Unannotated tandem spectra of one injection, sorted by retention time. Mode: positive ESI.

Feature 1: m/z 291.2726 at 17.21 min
57.0720:44 69.0471:33 89.0623:33 91.0569:57 93.0393:100 95.0882:32 109.0344:32 229.0068:39 260.1704:37 283.2696:36

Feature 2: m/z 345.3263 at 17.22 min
57.0720:25 69.0470:25 91.0569:63 93.0393:100 109.0344:27 229.0067:48 283.2695:26 332.3384:100 333.3420:28 345.3259:44

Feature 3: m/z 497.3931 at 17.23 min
69.0471:42 89.0623:54 133.0892:33 169.0387:34 171.0180:39 185.0340:41 214.9909:31 229.0067:67 283.2695:45 357.1551:100

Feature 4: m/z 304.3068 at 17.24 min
57.0720:40 69.0470:26 71.0879:23 89.0623:24 91.0569:40 93.0393:100 109.0344:30 229.0067:37 260.1703:22 283.2695:30

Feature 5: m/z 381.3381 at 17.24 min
58.0672:21 91.0569:62 93.0393:100 109.0344:21 229.0066:35 332.3384:37 345.3259:21 357.1548:71 359.2481:29 360.3703:31

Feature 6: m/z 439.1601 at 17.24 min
69.0471:56 89.0623:56 133.0891:46 171.0180:41 185.0340:35 214.9908:42 229.0067:100 283.2695:58 357.1549:85 433.3080:43

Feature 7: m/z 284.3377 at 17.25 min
57.0720:40 69.0470:28 89.0623:24 91.0569:51 93.0393:100 95.0882:27 109.0344:34 229.0067:42 260.1703:42 284.3375:24

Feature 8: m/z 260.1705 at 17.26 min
57.0720:47 69.0470:31 71.0879:29 91.0569:38 93.0393:100 95.0882:37 109.0344:34 109.1040:28 229.0067:29 260.1703:48

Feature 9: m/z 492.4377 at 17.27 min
69.0471:40 89.0623:59 133.0891:54 171.0180:36 185.0340:38 214.9908:46 229.0067:100 283.2695:85 357.1549:56 433.3080:32

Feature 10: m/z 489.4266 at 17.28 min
69.0470:52 89.0623:87 133.0891:60 169.0387:37 171.0180:43 185.0340:44 214.9908:49 229.0067:100 283.2696:95 357.1551:97

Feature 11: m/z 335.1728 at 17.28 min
69.0470:22 89.0623:28 91.0569:46 93.0393:98 109.0344:25 133.0891:27 229.0067:38 283.2695:31 332.3385:100 333.3418:26

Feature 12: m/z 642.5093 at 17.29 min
57.0720:20 69.0470:38 89.0623:71 133.0891:44 283.2695:100 355.0778:21 357.1550:48 373.1946:27 625.4818:50 626.4849:23

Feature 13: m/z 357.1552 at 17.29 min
58.0673:34 89.0623:29 91.0569:96 93.0393:91 133.0891:25 229.0067:39 240.2740:33 283.2695:28 332.3385:100 357.1549:87

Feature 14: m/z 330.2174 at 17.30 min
57.0720:29 58.0672:22 69.0470:22 89.0623:31 91.0569:59 93.0393:100 109.0344:23 133.0891:29 229.0066:39 283.2694:30

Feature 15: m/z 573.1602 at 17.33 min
69.0471:35 73.0492:47 89.0623:52 91.0600:44 133.0891:36 167.0594:42 237.0847:35 299.0684:100 355.0778:32 357.1550:62

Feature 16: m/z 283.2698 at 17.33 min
57.0720:41 69.0470:40 73.0491:38 91.0568:70 93.0392:100 223.0687:34 229.0066:34 237.0846:33 240.2738:35 260.1703:38

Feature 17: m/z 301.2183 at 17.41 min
57.0720:28 69.0470:27 91.0568:57 93.0393:100 109.0344:25 229.0067:32 240.2740:28 260.1703:36 284.3011:73 301.2180:51

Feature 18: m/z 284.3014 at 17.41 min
57.0720:32 69.0470:29 91.0569:33 93.0393:72 95.0882:23 109.0344:25 133.0891:23 229.0066:37 260.1702:42 284.3011:100

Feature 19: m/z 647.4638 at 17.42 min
69.0471:25 89.0623:32 133.0891:20 311.3014:26 355.0779:27 357.1551:41 373.1946:58 569.5449:22 625.4818:100 626.4847:45

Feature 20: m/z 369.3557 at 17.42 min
69.0470:25 89.0622:23 91.0568:40 93.0392:100 109.0344:22 229.0066:47 332.3384:43 345.3258:23 357.1548:31 360.3702:25

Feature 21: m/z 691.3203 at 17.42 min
69.0470:40 73.0491:33 89.0623:31 91.0600:33 311.3013:26 355.0777:39 357.1549:54 373.1945:65 625.4816:100 626.4845:45

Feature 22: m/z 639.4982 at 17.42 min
69.0470:38 73.0491:48 89.0623:36 91.0600:42 299.0684:33 355.0777:57 357.1549:52 373.1945:57 625.4814:100 626.4846:47

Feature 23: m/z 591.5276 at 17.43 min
69.0470:69 73.0491:72 89.0623:51 91.0599:59 223.0686:51 299.0683:58 355.0776:100 357.1548:76 359.0362:60 373.1943:62

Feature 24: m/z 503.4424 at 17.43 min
69.0470:51 73.0491:63 91.0599:48 171.0179:34 223.0686:51 299.0682:41 355.0775:100 359.0361:59 371.1090:58 429.0980:45

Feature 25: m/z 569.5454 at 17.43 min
69.0470:56 73.0491:65 91.0599:53 223.0686:49 299.0683:50 355.0775:100 357.1547:40 359.0361:67 371.1092:48 429.0980:39

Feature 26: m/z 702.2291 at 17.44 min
69.0470:58 73.0491:100 91.0600:93 223.0687:46 225.0480:37 285.0160:63 299.0683:65 355.0777:96 357.1548:38 359.0363:68

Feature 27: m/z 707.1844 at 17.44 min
69.0470:57 73.0491:100 89.0623:35 91.0599:91 223.0686:42 285.0159:55 299.0683:60 355.0776:82 357.1548:47 359.0362:58

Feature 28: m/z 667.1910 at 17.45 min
69.0470:74 73.0492:80 89.0623:57 91.0600:75 223.0688:47 299.0684:62 311.3013:50 355.0778:100 357.1549:75 359.0363:62

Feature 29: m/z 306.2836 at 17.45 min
57.0720:25 69.0470:33 73.0491:17 89.0623:20 91.0569:30 93.0393:64 223.0687:22 229.0067:30 284.3011:100 285.3045:20

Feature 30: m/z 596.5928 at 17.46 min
69.0471:100 73.0491:51 89.0623:90 91.0600:41 133.0892:58 299.0685:43 311.3015:72 355.0779:75 357.1550:70 359.0364:41

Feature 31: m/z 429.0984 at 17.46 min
69.0470:60 89.0623:48 133.0891:39 171.0180:41 214.9908:40 229.0067:100 311.3014:52 355.0778:47 357.1550:43 371.1095:35

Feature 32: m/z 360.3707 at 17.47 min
58.0672:36 69.0470:40 91.0569:92 93.0393:100 229.0067:47 240.2740:31 311.3014:32 332.3384:77 357.1549:79 360.3704:33

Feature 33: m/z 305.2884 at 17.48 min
57.0720:23 69.0470:25 89.0623:25 91.0569:49 93.0393:100 109.0344:22 133.0891:23 229.0066:43 240.2739:21 260.1703:30

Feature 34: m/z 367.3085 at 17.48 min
58.0673:37 69.0470:29 89.0623:29 91.0569:93 93.0393:100 229.0067:40 311.3014:26 332.3385:42 357.1550:54 360.3705:27

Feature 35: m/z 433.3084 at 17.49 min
69.0470:60 89.0623:54 133.0891:42 171.0180:45 185.0340:32 214.9908:40 229.0067:100 311.3014:62 357.1550:76 433.3079:52

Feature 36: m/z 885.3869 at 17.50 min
69.0470:34 89.0623:17 91.0568:29 119.0886:100 133.0891:11 259.1751:14 311.3014:17 355.0777:12 357.1548:30 885.3867:23

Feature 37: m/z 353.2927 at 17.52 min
57.0720:33 89.0623:29 91.0569:50 93.0393:100 133.0891:26 209.0529:28 229.0067:52 311.3014:37 332.3385:88 345.3260:31

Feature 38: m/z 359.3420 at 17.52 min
57.0720:27 69.0471:23 91.0569:45 93.0393:69 229.0067:37 311.3014:28 332.3385:100 333.3419:26 345.3259:22 357.1549:91

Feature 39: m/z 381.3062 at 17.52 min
57.0720:30 69.0470:25 89.0623:26 91.0569:61 93.0393:100 229.0067:45 311.3013:29 332.3385:44 357.1549:48 360.3702:25

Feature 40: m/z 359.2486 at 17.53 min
57.0721:86 71.0880:83 85.1038:49 91.0570:46 93.0394:100 229.0068:65 311.3016:53 332.3387:85 341.3130:97 357.1553:54

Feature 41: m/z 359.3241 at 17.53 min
57.0720:85 71.0879:67 85.1037:42 91.0569:53 93.0393:91 95.0882:42 229.0067:54 332.3386:100 341.3126:70 357.1550:72

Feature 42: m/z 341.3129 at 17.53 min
57.0720:100 71.0879:85 85.1037:52 91.0569:79 93.0393:97 95.0882:54 229.0068:55 311.3015:39 332.3386:85 341.3126:83

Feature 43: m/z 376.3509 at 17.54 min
57.0720:78 71.0879:66 85.1037:40 91.0569:68 93.0393:100 229.0068:65 311.3015:41 332.3386:39 341.3126:54 357.1550:60

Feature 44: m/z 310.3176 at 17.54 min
57.0720:90 71.0879:78 81.0724:33 85.1037:46 91.0569:82 93.0393:100 95.0882:49 97.1039:35 229.0068:34 240.2740:33

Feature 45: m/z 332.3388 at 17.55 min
57.0720:68 58.0673:35 71.0879:57 85.1037:35 91.0569:84 93.0393:96 95.0882:35 229.0067:44 311.3015:36 332.3386:100

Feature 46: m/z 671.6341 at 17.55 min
69.0471:67 89.0624:57 133.0892:38 185.0341:22 299.0685:23 311.3016:59 355.0780:37 357.1552:100 373.1948:24 625.4824:39

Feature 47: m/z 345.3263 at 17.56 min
57.0720:32 73.0492:36 91.0569:61 91.0600:42 93.0393:91 229.0067:56 285.0161:31 311.3015:39 332.3386:100 345.3260:41

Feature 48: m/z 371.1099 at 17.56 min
73.0491:47 91.0568:50 91.0599:46 93.0393:100 229.0067:56 285.0160:33 311.3013:31 332.3384:57 355.0776:32 357.1549:75

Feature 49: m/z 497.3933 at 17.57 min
69.0471:69 89.0624:60 133.0892:42 169.0388:42 171.0181:57 185.0341:53 214.9909:43 229.0068:100 311.3015:61 357.1552:60

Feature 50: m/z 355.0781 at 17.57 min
73.0492:68 91.0569:49 91.0600:72 93.0393:100 209.0529:27 229.0067:48 285.0161:51 332.3386:53 345.3260:28 355.0778:43

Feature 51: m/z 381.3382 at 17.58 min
58.0673:26 69.0471:29 73.0492:36 91.0569:66 91.0600:38 93.0393:100 229.0068:48 332.3386:53 357.1551:68 360.3705:31

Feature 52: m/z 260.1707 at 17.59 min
57.0720:37 69.0471:35 71.0879:28 73.0492:40 91.0569:35 93.0393:100 109.0344:27 229.0068:31 237.0847:40 260.1705:51

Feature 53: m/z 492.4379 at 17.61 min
69.0471:50 89.0623:45 133.0892:35 171.0181:41 185.0341:37 213.0115:33 214.9908:45 229.0068:100 311.3014:49 357.1551:58

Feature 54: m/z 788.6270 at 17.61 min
57.0720:18 69.0471:75 89.0624:62 133.0892:38 299.0685:19 311.3016:54 355.0780:25 357.1552:100 358.1585:19 691.3207:23

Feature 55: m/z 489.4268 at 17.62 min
69.0471:44 89.0623:44 133.0891:32 169.0387:32 171.0180:43 185.0340:36 214.9908:44 229.0067:100 311.3015:52 357.1551:66

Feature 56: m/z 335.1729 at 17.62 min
58.0673:19 69.0471:25 91.0569:49 93.0393:100 109.0344:22 209.0529:18 229.0067:38 311.3013:26 332.3386:77 333.3419:20

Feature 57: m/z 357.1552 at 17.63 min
69.0471:36 89.0624:23 91.0570:32 93.0394:100 209.0530:25 229.0068:49 311.3015:27 332.3387:39 345.3261:24 357.1551:28

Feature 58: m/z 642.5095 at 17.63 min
57.0720:30 69.0471:98 89.0624:88 133.0892:55 311.3016:100 312.3050:25 355.0780:36 357.1552:88 373.1949:30 625.4823:46

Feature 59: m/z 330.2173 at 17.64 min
57.0720:21 69.0470:31 89.0623:21 91.0569:56 93.0393:100 109.0344:22 149.0269:24 209.0528:24 229.0067:47 311.3014:40

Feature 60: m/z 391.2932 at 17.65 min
69.0471:40 89.0623:28 91.0569:27 93.0393:100 149.0269:58 209.0529:33 229.0068:71 311.3014:50 357.1551:81 360.3705:35

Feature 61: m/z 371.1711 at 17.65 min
69.0470:33 91.0569:73 93.0393:100 149.0268:62 229.0066:47 311.3013:31 332.3384:72 357.1549:82 359.2482:28 360.3702:32

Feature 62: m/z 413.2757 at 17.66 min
69.0471:44 89.0623:34 91.0569:32 93.0393:100 133.0891:31 149.0269:77 229.0067:69 311.3014:43 357.1550:92 359.2483:32

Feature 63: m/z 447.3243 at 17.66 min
69.0471:65 89.0623:42 149.0268:51 171.0179:49 214.9908:46 229.0067:100 311.3014:57 357.1549:49 413.2753:34 433.3081:52

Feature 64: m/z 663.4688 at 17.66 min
69.0471:100 89.0624:60 133.0892:39 299.0685:29 311.3015:87 355.0780:42 357.1552:80 373.1948:30 495.2773:24 625.4822:46

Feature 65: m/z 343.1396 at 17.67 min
57.0720:31 58.0673:39 69.0471:33 71.0879:35 91.0569:98 93.0393:87 149.0269:100 229.0067:43 240.2740:29 332.3386:72

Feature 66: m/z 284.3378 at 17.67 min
57.0720:29 69.0471:31 71.0879:36 91.0569:37 93.0393:61 149.0269:100 167.0379:25 229.0066:26 240.2741:21 260.1704:25

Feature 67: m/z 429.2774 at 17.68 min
69.0471:72 89.0623:37 133.0892:29 171.0180:33 213.0115:32 214.9909:45 229.0068:100 311.3015:45 355.0779:52 357.1550:70

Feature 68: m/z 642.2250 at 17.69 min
69.0471:100 73.0492:63 89.0624:62 91.0600:57 133.0892:44 237.0848:45 299.0685:49 311.3015:96 355.0779:78 357.1551:64

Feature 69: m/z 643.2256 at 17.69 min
69.0471:100 73.0492:66 89.0623:58 91.0600:58 237.0848:46 299.0685:45 311.3015:95 355.0779:81 357.1551:76 495.2772:47

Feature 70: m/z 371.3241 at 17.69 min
69.0470:55 91.0569:72 93.0393:100 209.0528:29 229.0066:64 311.3014:30 332.3385:39 355.0777:99 356.0782:31 357.1549:53

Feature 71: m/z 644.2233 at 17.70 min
69.0471:77 73.0492:39 89.0623:47 91.0600:37 237.0847:35 299.0685:33 311.3015:100 355.0778:66 357.1551:56 495.2769:53

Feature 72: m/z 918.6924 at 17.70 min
69.0471:22 89.0623:33 133.0892:19 259.1753:12 311.3015:100 312.3049:23 355.0779:11 357.1551:32 691.3201:16 879.6198:17

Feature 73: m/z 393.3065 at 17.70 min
69.0470:63 89.0623:26 93.0393:86 229.0067:49 311.3014:35 355.0777:58 357.1549:100 360.3705:35 371.1094:25 371.1710:24

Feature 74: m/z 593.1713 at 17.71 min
69.0470:79 89.0623:46 133.0891:35 311.3014:100 312.3047:21 355.0777:37 357.1549:69 439.2131:22 495.2768:47 551.3403:24

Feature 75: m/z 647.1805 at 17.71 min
69.0471:56 89.0623:38 133.0891:27 311.3014:100 355.0777:27 357.1549:40 383.1490:21 439.2130:34 495.2767:51 551.3408:25

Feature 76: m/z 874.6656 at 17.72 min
69.0471:20 89.0623:27 133.0891:18 311.3015:100 312.3048:21 355.0777:9 357.1551:36 691.3201:14 835.5929:17 836.5967:9

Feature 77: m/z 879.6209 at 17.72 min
69.0471:26 73.0492:13 89.0624:25 91.0600:12 133.0892:16 299.0685:14 311.3016:100 312.3050:22 355.0780:15 357.1552:16

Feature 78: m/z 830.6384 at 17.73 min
69.0471:45 73.0492:14 89.0623:26 91.0600:16 133.0891:16 299.0684:18 311.3015:100 312.3048:22 355.0779:18 357.1551:13

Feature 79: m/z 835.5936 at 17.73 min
69.0471:41 73.0492:21 89.0623:26 91.0600:21 133.0892:16 285.0162:14 299.0685:22 311.3015:100 312.3048:23 355.0779:23

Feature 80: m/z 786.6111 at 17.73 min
69.0471:56 73.0492:39 89.0623:27 91.0600:31 285.0161:22 299.0684:38 311.3014:100 312.3048:22 355.0778:34 357.1550:23

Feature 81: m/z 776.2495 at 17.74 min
69.0470:77 73.0492:76 89.0623:28 91.0600:67 285.0160:46 299.0684:70 311.3014:100 355.0777:63 357.1548:36 359.0363:39

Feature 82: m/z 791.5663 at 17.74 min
69.0470:76 73.0492:79 91.0600:75 167.0594:33 223.0688:28 285.0161:47 299.0684:77 311.3014:100 355.0778:70 359.0364:40

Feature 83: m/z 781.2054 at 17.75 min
69.0471:73 73.0492:100 91.0600:87 167.0594:34 223.0688:30 285.0161:56 299.0685:84 311.3014:88 355.0778:80 359.0364:49

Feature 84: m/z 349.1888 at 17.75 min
69.0470:86 73.0490:30 91.0568:44 93.0392:83 223.0686:32 229.0066:38 297.0890:31 299.0684:100 311.3012:57 332.3383:48

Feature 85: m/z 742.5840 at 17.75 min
69.0470:89 73.0491:89 91.0600:80 167.0593:34 223.0687:38 285.0160:57 299.0683:90 311.3012:100 355.0776:92 359.0362:51

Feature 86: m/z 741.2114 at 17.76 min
69.0470:73 73.0491:70 91.0600:65 223.0687:30 285.0160:47 299.0684:80 311.3013:100 355.0777:82 359.0363:45 371.1093:30

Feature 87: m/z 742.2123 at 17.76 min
69.0471:63 73.0492:43 89.0623:22 91.0600:41 285.0161:30 299.0685:54 311.3015:100 355.0779:56 359.0365:27 495.2771:24

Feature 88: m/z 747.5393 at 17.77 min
69.0471:60 73.0492:39 89.0623:24 91.0600:35 285.0161:25 299.0684:44 311.3014:100 355.0778:48 357.1550:32 359.0364:27

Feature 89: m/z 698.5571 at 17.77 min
69.0470:57 73.0491:29 89.0623:25 91.0600:24 299.0684:37 311.3014:100 312.3047:22 355.0778:39 357.1549:21 495.2768:24

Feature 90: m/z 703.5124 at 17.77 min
69.0471:65 73.0492:25 89.0623:24 91.0600:22 299.0684:30 311.3014:100 312.3047:23 355.0778:36 357.1550:25 495.2769:25

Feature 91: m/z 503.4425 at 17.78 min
69.0470:66 89.0623:25 171.0180:34 185.0340:24 229.0067:21 311.3014:100 312.3048:22 355.0778:25 377.1960:26 495.2769:23

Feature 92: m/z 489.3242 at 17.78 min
69.0471:56 89.0623:24 171.0180:28 185.0340:24 214.9908:31 229.0067:68 311.3015:100 312.3048:21 357.1550:36 377.1960:22

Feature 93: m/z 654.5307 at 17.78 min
69.0471:49 89.0623:24 133.0892:14 299.0686:15 311.3015:100 312.3048:20 355.0778:21 357.1551:31 371.1710:15 495.2771:23

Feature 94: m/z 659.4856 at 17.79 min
69.0471:54 89.0623:21 133.0892:13 299.0686:14 311.3015:100 312.3049:22 355.0778:19 357.1551:22 495.2769:22 625.4823:17

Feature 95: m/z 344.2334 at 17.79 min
57.0720:23 69.0471:48 89.0623:23 91.0569:38 93.0393:100 209.0529:29 229.0067:59 237.1391:22 311.3014:76 332.3385:72

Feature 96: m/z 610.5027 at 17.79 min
69.0471:66 89.0624:25 133.0892:16 311.3015:100 312.3049:23 355.0778:17 357.1552:28 371.1710:14 439.2132:16 495.2769:25

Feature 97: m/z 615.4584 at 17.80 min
69.0471:62 89.0624:25 133.0892:18 311.3015:100 312.3049:22 355.0780:17 357.1552:38 371.1711:21 495.2773:18 571.4308:16

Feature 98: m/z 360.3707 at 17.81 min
69.0470:50 89.0623:29 91.0569:65 93.0393:96 209.0528:32 229.0067:68 311.3014:100 332.3386:69 345.3260:35 357.1549:52

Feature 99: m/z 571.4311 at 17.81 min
69.0471:52 89.0623:24 169.0387:26 185.0340:28 311.3015:100 312.3049:22 355.0779:17 357.1552:39 371.1710:23 571.4307:20

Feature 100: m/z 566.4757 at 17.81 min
69.0471:53 89.0623:26 167.0230:23 169.0387:33 171.0180:28 185.0340:41 311.3015:100 312.3048:22 357.1550:35 371.1711:22

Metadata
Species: Buttiauxella noackiae
Mass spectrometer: Q Exactive
Preparation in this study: Strains cultured, extracted and analyzed by LC-MS/MS on a Q Exactive.
Strain: NSW 11
Dataset: Tiny Earth JGI strains Batch 1
Tags: Tiny Earth, JGI, Antibiotic Discovery
Accession: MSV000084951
